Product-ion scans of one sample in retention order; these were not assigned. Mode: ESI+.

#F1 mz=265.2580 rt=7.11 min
69.073:20 79.057:33 81.073:54 83.088:50 93.072:54 95.088:100 97.068:31 97.104:38 107.089:60 109.103:55 111.083:18 121.104:67 135.120:76 149.135:50 163.152:22 177.167:19 247.248:40 265.257:32

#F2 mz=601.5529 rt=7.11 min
135.120:8 139.115:10 149.136:11 153.131:13 157.126:7 163.152:9 167.147:10 171.142:7 177.168:7 181.163:9 185.158:7 195.179:8 247.247:39 248.251:8 265.258:69 266.262:14 283.269:100 284.273:20

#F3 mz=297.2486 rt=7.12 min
69.072:13 79.057:20 81.073:29 83.052:15 83.088:23 93.072:33 95.088:43 97.067:17 107.088:32 109.103:30 111.082:10 121.104:21 135.120:44 149.136:11 153.131:100 169.163:33 183.142:87 251.241:25

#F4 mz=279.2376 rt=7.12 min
69.073:58 79.057:43 81.072:66 83.052:23 83.088:59 93.072:74 95.088:67 97.068:50 97.103:48 107.088:100 109.104:43 111.083:33 121.105:82 125.100:20 135.120:98 149.136:44 153.131:53 163.151:25

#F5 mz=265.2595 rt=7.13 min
67.059:18 69.074:35 79.058:50 81.073:55 83.089:63 93.073:92 95.089:100 97.068:27 97.104:40 107.089:69 109.104:54 111.119:20 121.105:65 135.121:82 149.137:32 163.152:21 247.248:40 265.259:30

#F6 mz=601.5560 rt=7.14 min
125.099:7 135.121:9 139.116:11 149.137:11 153.132:13 163.153:10 167.148:11 171.143:8 177.169:9 181.164:10 195.180:9 199.174:8 247.249:39 248.252:8 265.260:71 266.263:14 283.271:100 284.274:20

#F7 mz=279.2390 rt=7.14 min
67.058:24 69.073:37 79.058:48 81.073:79 83.089:68 91.057:25 93.073:100 95.088:79 97.068:68 97.105:39 107.088:80 109.104:42 111.084:37 121.105:66 125.099:31 135.120:90 149.136:41 153.131:46

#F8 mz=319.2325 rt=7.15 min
105.044:15 149.064:35 149.137:20 150.066:25 151.070:28 319.233:100

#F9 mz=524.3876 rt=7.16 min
86.100:4 104.111:25 105.115:1 125.004:6 133.091:1 184.079:100 185.082:6 258.117:3 341.317:5 342.319:1 506.376:4 507.382:1 521.326:5 522.328:3 524.388:20

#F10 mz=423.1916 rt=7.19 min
105.038:5 140.046:6 149.052:5 163.063:2 180.994:2 271.164:1 272.175:2 279.085:3 301.151:31 302.155:5 339.232:4 353.210:3 357.243:3 371.222:5 375.253:2 420.293:29 421.298:8 423.192:100

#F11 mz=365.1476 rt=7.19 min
105.038:6 163.082:5 207.063:8 241.223:5 243.111:7 277.101:6 362.248:10 362.746:15 363.250:7 365.147:100

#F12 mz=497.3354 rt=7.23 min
89.063:6 133.090:12 144.082:2 168.059:3 177.117:5 214.086:2 251.088:2 289.168:2 313.281:2 333.196:2 339.299:5 347.219:16 347.721:5 494.325:21 494.714:2 494.828:17 495.322:5 497.334:100

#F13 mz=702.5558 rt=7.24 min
85.105:10 87.048:7 89.063:51 113.135:10 117.095:7 127.152:8 133.090:100 134.092:7 175.101:6 177.117:54 221.144:15 265.171:8 271.269:7 365.147:15 503.321:7 685.527:29 686.534:10 702.555:46

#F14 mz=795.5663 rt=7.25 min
133.089:1 792.619:1 793.496:1 793.547:1 795.568:100

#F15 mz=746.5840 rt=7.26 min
85.105:15 89.063:43 111.120:8 113.135:7 117.094:10 131.074:8 133.090:100 134.094:9 175.102:8 177.117:62 221.145:17 265.172:7 271.272:9 315.299:12 547.347:9 729.559:27 730.558:10 746.584:63

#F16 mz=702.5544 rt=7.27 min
85.104:8 87.048:7 89.063:52 99.119:6 113.136:8 117.094:7 127.151:7 133.090:100 134.092:8 177.117:54 221.144:15 271.270:6 315.297:9 365.145:13 503.322:10 685.528:26 686.531:10 702.554:46

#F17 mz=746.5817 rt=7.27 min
85.105:10 89.063:43 99.120:7 113.136:13 117.094:8 127.152:9 133.090:100 177.117:55 178.121:6 183.216:7 221.144:18 271.271:8 309.197:7 315.298:12 547.343:8 729.556:28 730.560:10 746.582:65

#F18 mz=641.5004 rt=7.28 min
85.103:11 89.063:71 113.135:8 117.095:6 131.074:7 133.089:100 134.093:8 144.081:9 175.101:6 177.117:52 221.144:8 261.227:10 305.257:8 310.198:7 347.220:8 347.724:7 639.424:50 639.907:7

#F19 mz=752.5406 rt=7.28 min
751.538:100 752.542:38

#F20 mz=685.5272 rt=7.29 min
71.088:6 85.104:14 87.048:6 89.063:68 99.120:7 113.136:6 117.093:8 127.152:7 131.073:7 133.090:100 134.092:7 175.100:6 177.117:62 221.143:14 227.244:6 261.229:7 503.320:7 683.451:27

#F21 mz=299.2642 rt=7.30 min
67.058:16 81.072:34 83.088:28 85.104:54 93.073:23 95.088:100 97.103:20 107.087:23 109.104:35 113.099:77 119.088:15 123.119:23 133.104:21 135.120:43 141.131:22 147.120:15 161.137:23 235.248:15

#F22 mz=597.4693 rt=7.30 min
85.104:14 87.047:7 89.063:65 113.135:9 117.093:10 131.073:9 133.089:100 177.116:41 221.142:9 233.083:8 299.265:35 310.197:21 341.312:21 347.214:23 347.717:7 381.106:9 415.263:8 595.391:28

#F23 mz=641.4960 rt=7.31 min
71.088:7 85.104:10 89.062:67 113.134:6 117.094:6 125.135:4 127.151:7 131.074:6 133.089:100 134.092:5 177.116:43 221.142:8 347.216:10 347.718:8 406.267:5 638.414:4 639.415:18 641.504:5

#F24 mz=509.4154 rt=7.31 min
71.089:16 85.104:19 89.062:88 109.103:9 133.089:100 134.090:9 177.115:42 184.076:15 272.172:13 274.189:9 283.184:14 289.172:11 327.206:10 333.194:12 340.300:30 341.310:22 377.224:9 507.339:81

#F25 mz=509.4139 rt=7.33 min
85.103:22 89.061:80 104.109:16 131.072:9 133.088:100 140.043:11 177.116:44 184.076:12 239.153:9 259.161:9 272.169:9 283.181:10 327.209:14 333.193:10 339.295:8 340.302:24 341.309:32 507.335:35

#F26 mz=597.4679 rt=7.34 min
85.103:15 89.062:69 99.120:5 113.134:6 117.094:6 131.073:10 133.088:100 177.115:46 221.142:8 299.263:6 309.187:6 310.197:16 310.694:6 341.311:13 347.214:16 347.719:7 415.257:6 595.388:11

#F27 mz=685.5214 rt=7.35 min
71.088:9 85.104:15 87.047:6 89.062:73 111.120:6 117.093:12 127.150:8 131.073:9 133.088:100 134.092:8 175.101:7 177.115:48 178.117:7 183.215:10 221.145:9 450.295:6 682.405:9 683.438:11

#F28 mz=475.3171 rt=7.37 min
89.062:3 133.089:2 472.308:6 472.805:4 473.353:100 475.314:16

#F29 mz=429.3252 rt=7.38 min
85.030:1 89.062:1 109.104:1 133.089:1 140.044:1 177.114:1 207.058:1 233.073:1 251.084:1 277.100:1 309.284:3 321.127:1 337.282:2 406.263:1 426.367:1 427.310:2 427.363:1 429.326:100

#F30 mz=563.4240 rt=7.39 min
75.046:5 81.072:4 87.046:5 95.087:5 109.103:8 129.057:7 131.073:27 133.089:5 149.083:14 177.063:8 223.121:5 274.187:6 310.196:34 310.698:9 341.311:26 342.316:7 560.363:6 561.407:100

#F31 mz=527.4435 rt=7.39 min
71.087:7 85.104:14 89.062:62 99.119:5 113.135:6 127.150:7 133.088:100 134.092:8 177.115:43 178.119:6 183.214:6 221.141:7 239.152:5 274.184:8 283.180:5 327.206:24 509.416:21 510.417:7

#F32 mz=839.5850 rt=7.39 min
89.062:1 133.089:1 177.115:1 835.633:1 839.586:100

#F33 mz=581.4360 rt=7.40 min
75.046:8 95.087:11 97.104:7 109.103:12 123.119:7 129.058:7 131.073:31 137.135:8 149.084:24 223.120:5 249.263:7 339.295:10 341.311:100 342.315:26 415.349:32 416.352:9 471.376:11 578.433:18

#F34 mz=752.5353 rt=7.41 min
751.531:100 752.535:39

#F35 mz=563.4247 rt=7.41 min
75.047:20 95.088:18 109.104:16 123.119:13 129.057:25 131.073:69 133.088:12 149.084:33 177.064:28 274.184:28 310.195:100 310.696:40 311.197:11 341.310:71 342.314:18 560.359:18 560.860:14 561.405:52

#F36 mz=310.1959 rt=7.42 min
95.088:4 112.031:12 112.993:5 121.035:4 131.003:15 131.039:18 140.044:41 149.015:14 159.052:13 167.026:6 168.058:44 177.063:100 205.042:14 207.057:3 223.052:23 237.069:4 279.080:14 310.197:10

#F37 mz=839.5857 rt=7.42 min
89.061:1 133.089:1 177.114:1 279.079:1 310.195:1 501.269:2 502.268:1 835.629:1 836.639:1 839.585:100

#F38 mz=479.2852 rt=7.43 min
89.063:7 133.088:7 137.002:47 147.023:4 155.014:3 175.018:3 177.116:3 191.014:20 193.066:4 200.998:11 219.009:100 220.013:8 237.021:10 275.073:5 283.179:3 293.083:8 349.148:5 477.328:4

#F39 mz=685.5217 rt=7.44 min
71.088:6 85.104:13 89.062:55 113.135:9 117.094:8 127.151:7 131.073:4 133.089:100 134.092:7 177.115:44 178.118:4 183.214:13 221.142:9 227.240:4 265.167:4 271.268:5 315.295:4 682.449:5

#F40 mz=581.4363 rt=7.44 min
75.046:9 95.087:8 97.103:5 109.104:10 123.120:6 129.057:7 131.073:29 137.136:5 149.084:20 223.122:5 249.264:7 339.295:10 341.311:100 342.315:23 415.349:27 416.352:6 471.377:9 578.432:16

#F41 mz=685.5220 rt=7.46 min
71.088:12 85.104:16 87.046:7 89.062:71 99.119:7 113.134:7 117.094:11 127.151:7 133.089:100 134.092:8 177.115:52 178.119:8 183.214:20 221.143:7 271.266:7 636.415:5 651.388:8 682.457:6

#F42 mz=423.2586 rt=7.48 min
106.991:1 134.987:11 152.998:46 154.001:2 162.982:35 163.985:1 171.009:1 180.993:100 181.997:5 182.998:1 199.004:16 237.057:4 255.068:1 311.132:1

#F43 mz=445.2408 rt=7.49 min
177.032:2 179.072:10 259.039:8 277.050:1 287.108:2 315.103:10 316.107:1 333.113:7 334.117:1 343.170:3 345.186:1 371.166:2 389.177:15 390.180:3 443.343:100 445.241:32

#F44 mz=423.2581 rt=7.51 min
106.991:1 134.987:11 152.998:50 154.001:2 162.982:35 163.985:2 171.008:1 180.993:100 181.997:4 199.004:16 237.056:4 255.067:1 311.131:1

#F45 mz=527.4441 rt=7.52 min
71.088:6 85.103:13 89.062:73 113.135:7 127.151:7 133.089:100 134.092:8 140.045:6 177.116:43 183.214:14 221.143:7 239.155:6 274.185:7 283.181:8 318.212:7 327.208:28 509.414:19 510.416:6

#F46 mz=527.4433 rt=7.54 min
71.087:8 85.104:18 89.062:59 127.151:8 133.089:100 134.090:7 140.045:8 149.050:5 177.115:44 183.215:16 221.144:5 271.269:5 273.176:9 274.185:8 283.181:5 327.207:31 341.311:7 509.413:18

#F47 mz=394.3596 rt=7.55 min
71.088:21 85.104:28 89.061:93 97.104:10 107.074:10 133.088:98 147.041:15 147.115:13 151.099:26 155.012:19 158.105:7 177.115:19 183.213:10 195.126:100 205.019:7 223.054:8 230.157:8 377.337:27

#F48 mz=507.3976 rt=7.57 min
75.047:7 81.072:8 89.061:12 95.088:19 97.103:8 109.103:21 111.119:7 123.119:10 131.073:20 133.088:11 137.135:8 149.083:13 249.262:9 339.295:44 340.299:7 341.311:100 342.315:25 415.348:16

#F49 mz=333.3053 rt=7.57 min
71.085:8 85.104:6 89.063:26 91.058:15 105.038:24 133.090:7 149.063:100 150.065:16 151.098:10 240.272:19

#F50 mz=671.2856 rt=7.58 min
89.063:1 133.089:1 147.049:1 177.116:1 283.053:1 299.068:1 300.068:3 301.064:7 302.067:1 303.059:1 310.196:1 355.289:1 635.358:1 635.417:1 655.517:1 668.420:1 671.286:100

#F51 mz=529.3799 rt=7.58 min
85.103:1 89.062:7 133.088:9 134.091:1 140.045:2 149.050:1 177.115:4 183.213:1 245.104:1 273.177:2 274.184:1 279.078:1 327.206:3 509.411:1 510.416:1 526.368:1 527.364:24 529.380:100

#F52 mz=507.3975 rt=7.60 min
75.046:6 81.072:7 85.104:5 89.062:13 95.087:14 97.103:7 109.104:17 123.119:11 131.073:17 133.088:11 137.136:8 149.083:10 249.263:8 339.296:27 340.297:6 341.311:100 342.314:25 415.348:16

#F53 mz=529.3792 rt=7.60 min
85.103:2 89.062:7 133.088:12 134.092:1 140.044:2 149.049:1 177.115:4 183.214:2 271.268:1 273.177:2 274.184:1 279.080:1 327.207:3 509.411:2 510.417:1 526.361:1 527.365:16 529.380:100

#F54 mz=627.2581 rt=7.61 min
89.062:1 103.040:1 133.088:3 177.114:2 299.067:1 300.066:1 301.064:4 302.066:1 337.108:1 542.015:1 591.395:1 624.045:6 624.395:1 625.045:1 627.258:100

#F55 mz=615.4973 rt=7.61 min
85.104:11 87.046:7 89.062:64 113.134:5 117.094:8 133.088:100 134.091:6 177.115:50 183.213:21 221.142:9 271.265:7 310.196:6 315.294:7 327.208:5 415.259:19 597.467:21 598.468:7 615.497:6

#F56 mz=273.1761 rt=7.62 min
103.026:7 112.031:19 112.993:15 131.004:35 131.038:34 140.044:100 145.020:7 149.014:38 149.049:22 161.067:10 163.031:12 167.024:16 181.042:9 205.042:16 207.058:14 223.052:38 233.072:6 251.083:12

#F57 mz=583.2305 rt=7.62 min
75.047:2 89.062:2 95.088:3 109.103:2 113.061:2 129.056:2 131.072:8 133.088:3 149.084:7 223.121:2 279.078:2 301.063:3 341.311:38 342.312:9 415.348:6 471.377:3 563.421:2 583.231:100

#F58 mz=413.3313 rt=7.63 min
95.088:4 97.103:2 105.074:2 109.105:4 121.104:2 133.104:2 135.117:3 149.135:4 159.119:3 163.151:1 165.170:1 191.182:1 247.247:4 255.214:1 355.277:2 395.373:3 411.317:2 413.330:100

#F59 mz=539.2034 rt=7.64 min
89.062:3 90.067:1 103.039:1 109.098:1 113.135:1 133.088:5 168.059:1 177.113:2 299.065:1 300.067:1 301.063:3 302.066:1 310.195:2 327.209:2 523.426:1 536.337:1 537.268:1 539.204:100

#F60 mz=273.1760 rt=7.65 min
98.977:5 112.031:20 112.993:13 121.037:5 131.004:33 131.038:30 140.044:100 149.014:34 149.050:26 161.068:6 163.030:12 167.025:18 187.030:6 191.023:6 205.040:17 207.057:10 223.052:29 237.065:6

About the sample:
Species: Homo sapiens
Instrument: maXis
Preparation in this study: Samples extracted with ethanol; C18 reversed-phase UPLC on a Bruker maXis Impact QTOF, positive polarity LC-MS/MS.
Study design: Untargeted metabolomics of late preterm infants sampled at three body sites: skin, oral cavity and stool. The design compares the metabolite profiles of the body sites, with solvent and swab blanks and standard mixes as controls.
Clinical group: healthy late preterm infant
Material: feces
Method: C18 RP-UPLC maXis Impact positive mode
Repository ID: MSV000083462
